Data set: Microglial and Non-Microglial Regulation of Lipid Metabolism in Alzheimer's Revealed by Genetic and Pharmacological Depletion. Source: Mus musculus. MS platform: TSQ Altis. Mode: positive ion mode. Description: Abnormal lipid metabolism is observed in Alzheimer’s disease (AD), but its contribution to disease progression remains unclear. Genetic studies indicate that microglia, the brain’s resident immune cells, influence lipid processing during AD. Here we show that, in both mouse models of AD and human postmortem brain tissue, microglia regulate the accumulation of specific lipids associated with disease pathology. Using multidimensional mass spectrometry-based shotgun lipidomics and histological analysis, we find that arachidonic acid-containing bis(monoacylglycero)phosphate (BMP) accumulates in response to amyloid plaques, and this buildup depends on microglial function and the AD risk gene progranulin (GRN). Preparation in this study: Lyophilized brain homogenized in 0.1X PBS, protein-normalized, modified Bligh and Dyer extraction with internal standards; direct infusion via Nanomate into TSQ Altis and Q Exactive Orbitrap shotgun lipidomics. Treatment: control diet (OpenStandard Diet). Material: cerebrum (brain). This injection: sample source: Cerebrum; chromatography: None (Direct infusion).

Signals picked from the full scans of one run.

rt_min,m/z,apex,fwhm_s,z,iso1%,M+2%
0.75,646.3,6.6e4,7,-,-,-
0.75,874.3,6.4e4,5,-,-,-
0.75,658.5,6.3e4,12,-,-,-
0.75,540.4,4.4e4,8,-,-,-
0.75,552.7,3.8e4,14,-,-,-
0.75,534.5,3.0e4,9,-,-,-
0.77,737.0,1.0e5,9,-,-,-
0.77,571.5,5.3e4,14,-,-,-
0.77,987.8,4.3e4,13,-,-,-
0.77,992.0,4.3e4,9,-,-,-
0.77,587.2,4.2e4,10,-,-,-
0.77,519.6,3.9e4,10,-,-,-
0.77,544.0,3.7e4,7,-,-,-
0.78,771.3,1.3e5,8,-,-,-
0.78,745.8,7.0e4,9,-,-,-
0.78,668.2,6.5e4,15,-,-,-
0.78,961.9,6.4e4,8,-,-,-
0.78,620.6,5.8e4,11,-,-,-
0.78,686.1,5.5e4,12,-,-,-
0.78,619.6,5.0e4,12,-,-,-
0.78,574.2,5.0e4,13,-,-,-
0.78,577.7,4.8e4,8,-,-,-
0.78,581.6,4.6e4,12,-,-,-
0.78,598.6,4.6e4,7,-,-,-
0.78,567.8,3.6e4,6,-,-,-
0.80,575.3,7.4e4,6,1,54,-
0.80,809.9,7.3e4,9,-,-,-
0.80,977.8,5.8e4,15,-,-,-
0.80,589.4,5.6e4,11,-,-,-
0.80,617.0,4.4e4,9,-,-,-
0.80,933.4,3.2e4,11,-,-,-
0.82,806.2,1.9e5,5,-,-,-
0.82,698.9,4.7e4,6,-,-,-
0.82,972.1,4.6e4,12,-,-,-
0.82,563.6,4.1e4,12,-,-,-
0.82,590.2,3.8e4,13,-,-,-
0.82,507.3,3.7e4,6,-,-,-
0.83,804.7,1.1e5,8,-,-,-
0.83,866.9,7.7e4,14,-,-,-
0.83,861.9,5.4e4,11,-,-,-
0.83,591.4,4.8e4,17,-,-,-
0.83,612.3,4.7e4,9,-,-,-
0.83,604.0,4.6e4,8,-,-,-
0.83,509.3,4.5e4,10,-,-,-
0.83,616.6,4.4e4,10,-,-,-
0.83,544.7,4.3e4,14,-,-,-
0.83,925.7,4.2e4,14,-,-,-
0.83,524.1,4.1e4,12,-,-,-
0.83,875.9,4.1e4,10,-,-,-
0.83,533.2,4.0e4,16,-,-,-
0.85,708.6,9.6e4,8,-,-,-
0.85,832.0,7.1e4,10,-,-,-
0.85,826.3,5.8e4,7,-,-,-
0.85,954.9,3.5e4,11,-,-,-
0.85,953.8,3.3e4,6,-,-,-
0.85,504.4,2.9e4,18,-,-,-
0.87,801.9,6.6e4,10,-,-,-
0.87,891.1,4.7e4,7,-,-,-
0.87,657.5,4.6e4,5,-,-,-
0.87,530.8,3.7e4,12,-,-,-
0.87,506.3,3.1e4,6,-,-,-
0.87,588.5,3.0e4,11,-,-,-
0.89,927.8,6.1e4,12,-,-,-
0.89,670.7,5.0e4,9,-,-,-
0.89,684.0,4.2e4,17,-,-,-
0.89,858.1,4.2e4,6,-,-,-
0.89,550.3,4.0e4,10,-,-,-
0.89,539.5,3.4e4,11,-,-,-
0.89,542.4,2.8e4,10,-,-,-
0.90,828.0,6.7e4,6,-,-,-
0.90,553.4,4.5e4,11,-,-,-
0.90,595.3,4.5e4,8,-,-,-
0.90,573.6,4.2e4,6,-,-,-
0.90,599.8,4.0e4,11,-,-,-
0.90,586.6,3.9e4,9,-,-,-
0.90,577.3,3.8e4,8,-,-,-
0.90,585.3,3.5e4,6,-,-,-
0.92,752.9,1.0e5,10,-,-,-
0.92,823.0,5.3e4,6,-,-,-
0.92,576.7,4.9e4,6,-,-,-
0.92,570.9,3.4e4,7,-,-,-
0.94,530.2,1.4e5,4,-,-,-
0.94,709.0,5.4e4,9,-,-,-
0.94,880.9,4.0e4,7,-,-,-
0.94,560.7,4.0e4,8,-,-,-
0.94,518.5,3.4e4,5,-,-,-
0.94,646.0,2.7e4,8,-,-,-
0.95,596.8,5.4e4,8,-,-,-
0.95,582.0,3.5e4,6,-,-,-
0.95,537.1,3.1e4,8,-,-,-
0.95,512.4,2.7e4,7,-,-,-
0.97,543.5,3.5e4,11,-,-,-
0.97,511.3,3.2e4,8,-,-,-
0.97,544.3,3.2e4,6,-,-,-
0.99,738.1,1.1e5,6,-,-,-
0.99,580.1,3.5e4,5,-,-,-
5.02,852.9,1.6e5,245,-,-,-
5.02,920.4,1.6e5,245,-,-,-
5.04,997.5,2.0e5,250,-,-,-
5.04,690.1,2.0e5,252,-,-,-
5.04,895.0,2.0e5,247,-,-,-
5.04,965.6,2.0e5,245,-,-,-
5.04,885.5,2.0e5,252,-,-,-
5.04,634.9,2.0e5,244,-,-,-
5.04,871.1,1.9e5,245,-,-,-
5.04,989.4,1.8e5,251,1,90,-
5.04,664.6,1.8e5,248,-,-,-
5.04,983.4,1.8e5,247,-,-,-
5.04,605.2,1.7e5,247,-,-,-
5.04,923.2,1.6e5,244,-,-,-
5.04,916.6,1.4e5,243,-,-,-
5.04,727.1,1.3e5,243,-,-,-
5.04,627.0,1.2e5,244,-,-,-
5.04,972.3,1.0e5,245,-,-,-
5.05,888.4,2.0e5,252,-,-,-
5.05,668.0,2.0e5,6,-,-,-
5.05,601.1,2.0e5,247,-,-,-
5.05,601.8,1.9e5,250,-,-,-
5.05,961.5,1.9e5,266,-,-,-
5.05,604.5,1.8e5,247,-,-,-
5.05,648.1,1.8e5,255,-,-,-
5.05,959.9,1.8e5,248,-,-,-
5.05,930.2,1.8e5,249,-,-,-
5.05,974.2,1.7e5,273,-,-,-
5.05,622.2,1.7e5,248,-,-,-
5.05,907.9,1.7e5,246,-,-,-
5.05,608.2,1.6e5,252,-,-,-
5.05,625.0,1.5e5,245,-,-,-
5.05,953.8,1.4e5,244,-,-,-
5.06,699.4,2.0e5,272,-,-,-
5.06,957.0,2.0e5,249,1,74,-
5.06,936.4,1.9e5,256,-,-,-
5.06,649.0,1.9e5,8,-,-,-
5.06,684.4,1.9e5,246,-,-,-
5.06,950.9,1.8e5,36,-,-,-
5.06,831.0,1.8e5,247,-,-,-
5.06,980.5,1.7e5,251,-,-,-
5.06,986.9,1.5e5,245,-,-,-
5.06,644.2,1.3e5,255,-,-,-
5.08,892.7,2.0e5,253,-,-,-
5.08,662.4,1.9e5,251,-,-,-
5.08,706.1,1.7e5,4,-,-,-
5.08,982.6,1.6e5,5,-,-,-
5.09,951.9,2.0e5,250,1,94,-
5.09,881.4,2.0e5,249,-,-,-
5.09,978.5,1.9e5,253,-,-,-
5.09,928.8,1.9e5,7,-,-,-
5.09,863.4,1.9e5,9,-,-,-
5.09,602.6,1.6e5,248,-,-,-
5.10,625.5,2.0e5,250,-,-,-
5.10,865.3,1.9e5,257,-,-,-
5.10,996.5,1.9e5,249,-,-,-
5.10,931.2,1.8e5,252,-,-,-
5.10,966.2,1.6e5,247,1,96,-
5.12,609.4,1.9e5,248,-,-,-
5.12,719.2,1.9e5,248,-,-,-
5.12,935.9,1.9e5,263,-,-,-
5.12,995.1,1.9e5,249,-,-,-
5.12,852.2,1.8e5,13,-,-,-
5.12,955.3,1.8e5,6,-,-,-
5.12,992.7,1.8e5,248,-,-,-
5.13,665.1,2.0e5,274,-,-,-
5.13,714.9,2.0e5,251,-,-,-
5.13,605.7,1.9e5,254,-,-,-
5.13,702.3,1.9e5,9,-,-,-
5.13,950.4,1.7e5,256,-,-,-
5.13,975.2,1.6e5,253,-,-,-
5.13,604.9,1.5e5,5,-,-,-
5.14,847.1,2.0e5,254,-,-,-
5.14,641.0,1.9e5,253,-,-,-
5.16,937.2,1.9e5,252,-,-,-
5.16,960.2,1.9e5,10,-,-,-
5.16,609.0,1.8e5,252,-,-,-
5.16,671.7,1.8e5,252,-,-,-
5.16,691.8,1.6e5,10,-,-,-
5.17,894.0,1.9e5,267,-,-,-
5.17,996.8,1.9e5,22,-,-,-
5.17,959.1,1.9e5,10,-,-,-
5.17,931.6,1.8e5,258,-,-,-
5.17,718.1,1.8e5,254,-,-,-
5.17,981.5,1.8e5,259,-,-,-
5.17,957.6,1.8e5,268,-,-,-
5.17,991.3,1.7e5,6,-,-,-
5.17,618.0,1.5e5,7,-,-,-
5.17,606.2,1.4e5,8,-,-,-
5.18,713.9,2.0e5,7,-,-,-
5.18,604.0,1.9e5,25,-,-,-
5.18,712.9,1.9e5,4,-,-,-
5.20,956.6,1.6e5,3,-,-,-
5.21,620.1,2.0e5,265,-,-,-
5.21,970.9,1.9e5,17,-,-,-
5.21,868.2,1.9e5,277,-,-,-
5.21,887.4,1.9e5,261,-,-,-
5.21,658.4,1.9e5,6,-,-,-
5.21,644.6,1.8e5,272,-,-,-
5.21,715.2,1.6e5,5,-,-,-
5.22,668.7,2.0e5,255,-,-,-
5.22,937.6,1.9e5,260,-,-,-
5.22,703.2,1.8e5,14,-,-,-
5.22,602.2,1.7e5,13,-,-,-
5.24,611.0,2.0e5,257,-,-,-
5.24,957.0,1.9e5,11,-,-,-
5.24,962.9,1.9e5,264,-,-,-
5.25,688.2,2.0e5,258,-,-,-
5.25,622.0,2.0e5,5,-,-,-
5.25,947.7,2.0e5,277,-,-,-
5.25,688.9,2.0e5,15,-,-,-
5.25,617.1,1.9e5,256,-,-,-
5.25,969.5,1.9e5,10,-,-,-
5.25,656.5,1.8e5,36,-,-,-
5.25,666.7,1.8e5,271,-,-,-
5.26,678.6,2.0e5,14,-,-,-
5.26,946.7,2.0e5,16,-,-,-
5.26,624.4,1.9e5,273,-,-,-
5.26,607.2,1.9e5,259,-,-,-
5.26,648.9,1.6e5,9,-,-,-
5.26,672.2,1.6e5,9,-,-,-
5.28,872.9,2.0e5,15,-,-,-
5.28,706.6,2.0e5,15,-,-,-
5.28,943.5,1.9e5,11,-,-,-
5.28,622.3,1.9e5,42,-,-,-
5.28,966.2,1.8e5,14,-,-,-
5.28,985.1,1.7e5,10,-,-,-
5.28,955.1,1.6e5,10,-,-,-
5.29,864.4,2.0e5,6,-,-,-
5.29,708.8,1.9e5,14,-,-,-
5.29,983.3,1.9e5,28,-,-,-
5.29,869.2,1.8e5,5,-,-,-
5.29,626.4,1.7e5,18,-,-,-
5.29,939.8,1.6e5,10,-,-,-
5.30,979.8,2.0e5,14,-,-,-
5.30,924.9,1.7e5,5,-,-,-
5.32,958.4,2.0e5,263,-,-,-
5.32,662.8,2.0e5,17,-,-,-
5.32,963.3,1.9e5,43,-,-,-
5.32,975.1,1.7e5,6,-,-,-
5.32,994.3,1.7e5,5,-,-,-
5.32,727.1,1.7e5,6,-,-,-
5.32,988.6,1.6e5,15,-,-,-
5.33,981.9,1.7e5,22,-,-,-
5.33,615.0,1.6e5,6,-,-,-
5.34,720.3,1.8e5,22,-,-,-
5.34,969.9,1.8e5,10,-,-,-
5.34,950.1,1.8e5,5,-,-,-
5.34,608.6,1.5e5,16,-,-,-
5.36,658.6,2.0e5,28,-,-,-
5.36,640.1,1.8e5,4,-,-,-
5.36,606.6,1.8e5,24,-,-,-
5.36,648.1,1.8e5,14,-,-,-
5.36,626.6,1.7e5,14,-,-,-
5.36,925.3,1.7e5,18,-,-,-
5.37,931.9,2.0e5,9,-,-,-
5.37,677.1,1.9e5,12,-,-,-
5.37,905.1,1.9e5,10,-,-,-
5.37,825.4,1.7e5,10,-,-,-
5.37,959.9,1.7e5,16,-,-,-
5.37,887.1,1.4e5,5,-,-,-
5.38,623.9,1.8e5,7,-,-,-
5.38,713.0,1.8e5,8,-,-,-
5.38,882.2,1.7e5,22,-,-,-
5.38,937.0,1.7e5,6,-,-,-
5.38,945.4,1.7e5,269,-,-,-
5.38,938.5,1.6e5,6,-,-,-
5.40,989.8,2.0e5,21,-,-,-
5.40,918.4,2.0e5,18,-,-,-
5.40,949.7,1.9e5,266,-,-,-
5.40,965.4,1.8e5,23,-,-,-
5.41,926.6,2.0e5,7,-,-,-
5.41,714.3,2.0e5,10,-,-,-
5.41,676.2,1.9e5,15,-,-,-
5.41,864.1,1.9e5,10,-,-,-
5.41,950.4,1.6e5,4,-,-,-
5.42,917.4,2.0e5,31,-,-,-
5.42,998.7,1.9e5,278,-,-,-
5.42,991.6,1.8e5,278,-,-,-
5.42,632.9,1.7e5,4,-,-,-
5.44,713.9,1.9e5,12,-,-,-
5.45,858.0,1.9e5,6,-,-,-
5.45,728.5,1.9e5,7,-,-,-
5.45,923.2,1.9e5,18,-,-,-
5.45,662.5,1.9e5,18,-,-,-
5.46,607.3,1.9e5,18,-,-,-
5.46,977.6,1.8e5,17,-,-,-
5.46,714.6,1.7e5,7,-,-,-
5.46,608.1,1.5e5,26,-,-,-
5.46,946.3,1.2e5,6,-,-,-
5.48,706.6,2.0e5,6,-,-,-
5.48,627.9,2.0e5,29,-,-,-
5.48,861.6,1.9e5,9,-,-,-
5.48,869.9,1.8e5,7,-,-,-
5.48,960.8,1.8e5,25,-,-,-
5.49,698.1,1.8e5,5,-,-,-
5.49,944.4,1.7e5,6,-,-,-
5.50,664.6,2.0e5,50,-,-,-
5.50,982.3,1.8e5,24,-,-,-
5.52,676.6,2.0e5,24,-,-,-
5.52,934.5,2.0e5,30,1,79,-
5.52,646.0,1.9e5,6,-,-,-
5.52,614.8,1.5e5,7,-,-,-
5.52,984.3,1.5e5,6,-,-,-
5.53,690.1,1.9e5,18,-,-,-
5.53,956.2,1.8e5,20,-,-,-
5.53,994.3,1.7e5,14,-,-,-
5.53,985.1,1.7e5,6,-,-,-
5.54,996.2,2.0e5,17,-,-,-
5.54,703.2,1.9e5,9,-,-,-
5.54,650.2,1.6e5,10,-,-,-
5.56,626.3,2.0e5,23,-,-,-
5.56,616.4,2.0e5,25,-,-,-
5.56,611.8,2.0e5,21,-,-,-
5.56,971.2,2.0e5,10,-,-,-
5.56,706.2,1.9e5,29,-,-,-
5.56,957.7,1.9e5,18,-,-,-
5.56,852.1,1.6e5,8,-,-,-
5.57,686.3,2.0e5,38,-,-,-
5.57,658.2,1.9e5,6,-,-,-
5.57,687.2,1.8e5,22,-,-,-
5.57,996.6,1.8e5,14,-,-,-
5.57,644.2,1.7e5,9,-,-,-
5.57,894.9,1.1e5,7,-,-,-
5.58,885.2,2.0e5,32,-,-,-
5.58,955.6,1.9e5,10,-,-,-
5.58,604.9,1.9e5,5,-,-,-
5.58,978.0,1.9e5,10,-,-,-
5.58,977.1,1.8e5,15,-,-,-
5.58,992.4,1.8e5,16,-,-,-
5.60,984.9,2.0e5,21,-,-,-
5.60,671.5,1.9e5,16,-,-,-
5.60,929.8,1.6e5,10,-,-,-
5.61,871.0,1.9e5,26,-,-,-
5.61,987.3,1.7e5,14,-,-,-
5.62,705.8,2.0e5,11,-,-,-
5.62,993.0,2.0e5,14,-,-,-
5.62,973.7,1.9e5,5,-,-,-
5.64,861.6,2.0e5,6,-,-,-
5.64,922.8,1.8e5,15,-,-,-
5.64,972.9,1.8e5,6,-,-,-
5.65,634.5,2.0e5,16,-,-,-
5.65,743.9,1.9e5,14,-,-,-
5.65,926.2,1.8e5,9,-,-,-
5.66,670.9,1.7e5,6,-,-,-
5.68,954.4,2.0e5,14,-,-,-
5.68,995.6,2.0e5,11,-,-,-
5.68,974.3,1.9e5,9,-,-,-
5.68,699.1,1.5e5,8,-,-,-
5.68,970.8,1.4e5,7,-,-,-
5.69,655.0,2.0e5,8,-,-,-
5.69,889.1,1.9e5,9,-,-,-
5.69,666.1,1.8e5,9,-,-,-
5.69,628.0,1.8e5,19,-,-,-
5.69,608.5,1.7e5,26,-,-,-
5.70,944.3,2.0e5,10,-,-,-
5.70,935.9,2.0e5,14,-,-,-
5.70,927.2,1.9e5,27,-,-,-
5.70,661.0,1.9e5,10,-,-,-
5.70,972.1,1.6e5,6,-,-,-
5.72,610.4,1.8e5,22,-,-,-
5.72,605.8,1.6e5,8,-,-,-
5.73,824.9,1.7e5,9,-,-,-
5.73,980.3,1.7e5,16,-,-,-
5.73,909.2,1.6e5,8,-,-,-
5.74,891.2,2.0e5,43,-,-,-
5.74,606.6,1.2e5,9,-,-,-
5.76,971.2,2.0e5,7,-,-,-
5.76,906.1,2.0e5,42,-,-,-
5.76,949.5,1.9e5,26,-,-,-
5.76,992.6,1.8e5,17,-,-,-
5.76,987.3,1.8e5,6,-,-,-
5.76,941.2,1.8e5,17,-,-,-
5.77,947.4,2.0e5,27,-,-,-
5.77,703.6,1.9e5,14,-,-,-
5.77,923.2,1.7e5,15,-,-,-
5.77,994.2,1.6e5,7,-,-,-
5.77,911.4,1.4e5,4,-,-,-
5.78,982.7,2.0e5,51,-,-,-
5.80,720.1,1.8e5,17,-,-,-
5.80,621.8,1.8e5,10,-,-,-
5.81,925.7,2.0e5,13,-,-,-
5.81,975.4,1.9e5,24,-,-,-
5.81,870.0,1.9e5,18,-,-,-
5.81,957.3,1.8e5,6,-,-,-
5.81,927.3,1.7e5,7,-,-,-
5.82,864.0,1.9e5,10,-,-,-
5.82,647.1,1.9e5,23,-,-,-
5.82,970.1,1.6e5,10,-,-,-
5.82,610.0,1.5e5,20,-,-,-
5.84,641.0,2.0e5,12,-,-,-
5.84,635.4,1.9e5,8,-,-,-
5.84,613.1,1.9e5,26,-,-,-
5.84,894.9,1.9e5,9,-,-,-
5.84,951.1,1.8e5,14,-,-,-
5.84,994.8,1.8e5,5,-,-,-
5.84,990.1,1.8e5,20,-,-,-
5.85,978.3,1.9e5,5,-,-,-
5.85,997.2,1.8e5,29,-,-,-
5.85,606.9,1.8e5,34,-,-,-
5.85,919.1,1.6e5,6,-,-,-
5.85,685.1,1.6e5,3,-,-,-
5.85,612.2,1.5e5,6,-,-,-
5.86,933.5,1.8e5,42,-,-,-
